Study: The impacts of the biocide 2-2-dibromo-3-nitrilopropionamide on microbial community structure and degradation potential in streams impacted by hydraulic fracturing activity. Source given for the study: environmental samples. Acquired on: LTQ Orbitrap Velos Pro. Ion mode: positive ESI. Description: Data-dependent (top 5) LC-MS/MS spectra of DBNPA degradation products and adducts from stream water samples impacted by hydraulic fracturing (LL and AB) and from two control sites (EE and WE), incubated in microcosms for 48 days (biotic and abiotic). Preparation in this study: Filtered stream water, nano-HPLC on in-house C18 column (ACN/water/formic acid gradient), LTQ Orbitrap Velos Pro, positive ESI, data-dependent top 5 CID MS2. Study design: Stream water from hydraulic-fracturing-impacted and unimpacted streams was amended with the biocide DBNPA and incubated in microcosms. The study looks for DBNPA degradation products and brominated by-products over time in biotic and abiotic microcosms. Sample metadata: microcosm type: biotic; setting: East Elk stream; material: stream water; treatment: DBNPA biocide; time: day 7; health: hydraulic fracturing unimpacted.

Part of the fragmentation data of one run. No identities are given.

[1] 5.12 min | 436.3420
m/z        abundance
=====================
209.1650   28.9
210.1490   18.4
210.1683   11.8
211.1521   9.0
226.1914   61.9
227.1949   30.4
336.2282   100.0
337.2317   97.6
417.3224   28.5
418.3258   43.0

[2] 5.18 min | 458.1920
m/z        abundance
=====================
155.9539   4.9
243.2914   4.6
258.9200   4.3
413.1335   14.0
414.0581   4.1
414.1376   100.0
440.8788   54.7
440.9344   5.5
441.1054   5.9
441.8723   43.7

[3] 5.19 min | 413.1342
m/z        abundance
=====================
368.0767   12.1
369.0802   100.0
396.1272   14.1

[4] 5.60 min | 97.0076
m/z        abundance
=====================
60.9864    3.5
78.9969    100.0
97.0076    11.2

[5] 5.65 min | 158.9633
m/z        abundance
=====================
106.9919   3.1
116.9763   2.1
120.0236   15.6
140.9528   100.0
158.9634   92.5

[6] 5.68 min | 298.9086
m/z        abundance
=====================
120.0236   10.1
280.8973   60.2
298.9084   100.0

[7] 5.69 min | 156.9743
m/z        abundance
=====================
115.9641   2.5
120.0236   87.1
138.0342   7.2
138.9638   100.0
156.9744   85.3

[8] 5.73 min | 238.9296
m/z        abundance
=====================
120.0236   65.0
138.0342   6.6
197.9011   21.3
197.9260   5.9
211.9900   6.1
215.9117   11.3
220.9191   100.0
220.9897   4.8
230.1491   6.1
238.9294   89.0

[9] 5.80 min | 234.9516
m/z        abundance
=====================
120.0237   100.0
138.0342   8.1
179.1067   19.1
190.9436   2.2
193.9068   6.4
211.9172   2.6
216.9412   57.9
217.1952   2.4
225.8802   2.6
234.9518   79.5

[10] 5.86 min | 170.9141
m/z        abundance
=====================
120.0237   100.0
138.0342   6.9
152.9035   10.4
170.9141   54.0

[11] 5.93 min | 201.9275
m/z        abundance
=====================
108.0444   16.0
109.0479   0.6
120.0236   9.5
129.9825   0.9
138.0340   1.0
178.9165   0.7
184.0758   1.5
191.9246   1.8
192.9222   23.9
201.9274   100.0

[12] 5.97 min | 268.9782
m/z        abundance
=====================
120.0237   100.0
224.9272   9.8
225.9286   13.5
242.9377   8.7
243.9392   9.0
250.9817   11.5
251.9672   16.9
252.9645   27.2
257.8664   8.5
266.8716   6.3

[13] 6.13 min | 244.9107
m/z        abundance
=====================
85.0760    15.0
120.0236   44.5
163.9944   95.8
165.9923   100.0
209.1650   3.9
224.9853   11.3
226.9229   27.7
227.1756   4.4
227.8840   7.0
242.9959   3.9

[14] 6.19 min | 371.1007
m/z        abundance
=====================
120.0236   54.2
138.0343   2.7
353.8595   2.1
354.8050   6.4
355.0707   3.4
356.0704   100.0

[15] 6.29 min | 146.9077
m/z        abundance
=====================
102.9970   4.8
104.9934   13.4
105.9537   4.0
119.0855   2.4
120.0236   100.0
123.0040   7.0
129.0042   2.9
129.0128   6.4
130.0500   2.5
138.0342   4.8

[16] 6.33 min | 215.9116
m/z        abundance
=====================
120.0237   100.0
138.0340   4.1
172.0299   9.4
187.0865   6.7
188.0707   5.8
196.9297   8.6
197.9011   24.3
198.0550   5.2
198.9564   5.0
215.9116   12.3

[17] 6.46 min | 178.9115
m/z        abundance
=====================
119.0858   0.6
120.0237   13.2
121.0647   0.6
136.0506   4.0
160.9452   1.6
161.0599   0.6
161.0959   0.8
162.0298   4.9
169.9059   6.3
178.9115   100.0

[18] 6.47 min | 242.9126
m/z        abundance
=====================
85.0760    7.7
120.0236   11.6
163.9943   100.0
196.9297   3.8
224.9268   33.4
225.8862   3.7

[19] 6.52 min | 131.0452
m/z        abundance
=====================
89.9398    3.9
112.9559   100.0
120.0236   93.1
121.0045   3.2

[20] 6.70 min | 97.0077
m/z        abundance
=====================
60.9865    3.2
78.9970    100.0
97.0076    12.4

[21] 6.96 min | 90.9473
m/z        abundance
=====================
56.9862    19.9
62.9042    23.3
65.9957    22.3
70.0087    26.1
72.9370    49.7
75.9063    23.1
77.9180    25.6
78.9988    60.9
83.9965    39.6
88.0042    100.0

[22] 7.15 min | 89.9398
m/z        abundance
=====================
50.0092    6.9
64.0184    8.0
70.0497    7.7
72.0975    7.4
74.0978    8.2
77.9987    100.0
78.9988    16.0
82.9965    45.0
87.0040    55.9
88.0042    19.0

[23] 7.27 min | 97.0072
m/z        abundance
=====================
60.9865    2.3
78.9970    100.0
97.0076    14.9

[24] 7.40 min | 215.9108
m/z        abundance
=====================
120.0237   100.0
172.9770   8.5
187.0866   6.8
188.0703   5.9
197.9012   32.8
198.0553   10.2
200.0942   13.6
203.9249   9.0
212.9304   8.7
215.9116   21.6

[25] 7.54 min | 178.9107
m/z        abundance
=====================
120.0236   4.6
136.0505   2.1
160.8992   0.7
161.0599   0.6
161.0960   0.9
162.0298   2.4
169.9060   4.5
178.9115   100.0

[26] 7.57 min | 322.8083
m/z        abundance
=====================
120.0238   10.9
224.9855   39.1
242.9961   14.6
295.0240   5.9
302.8959   25.5
304.0245   100.0
304.8000   26.1
305.0280   21.0
320.9065   10.2
322.8106   23.0

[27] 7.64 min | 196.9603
m/z        abundance
=====================
98.9841    53.8
120.0236   100.0
137.0341   8.2
168.9185   24.1
170.9141   30.7
170.9324   15.5
178.9092   18.2
180.0404   83.4
180.9098   21.1
180.9284   13.6

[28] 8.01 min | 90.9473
m/z        abundance
=====================
52.9847    51.0
54.0362    47.9
71.9591    54.3
72.9371    100.0
75.9152    50.1
78.9048    51.5
78.9860    47.8
78.9988    80.6
79.9363    52.6
83.9969    88.0

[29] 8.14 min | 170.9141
m/z        abundance
=====================
90.9255    0.6
119.9513   0.6
120.0236   9.9
151.8952   0.9
151.9201   0.6
152.8633   1.0
152.9034   18.7
154.0498   0.8
161.9087   0.6
170.9141   100.0

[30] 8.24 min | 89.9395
m/z        abundance
=====================
68.9933    25.0
75.9764    11.2
77.1119    13.4
77.9987    100.0
78.9988    36.7
82.9965    56.2
87.0040    58.2
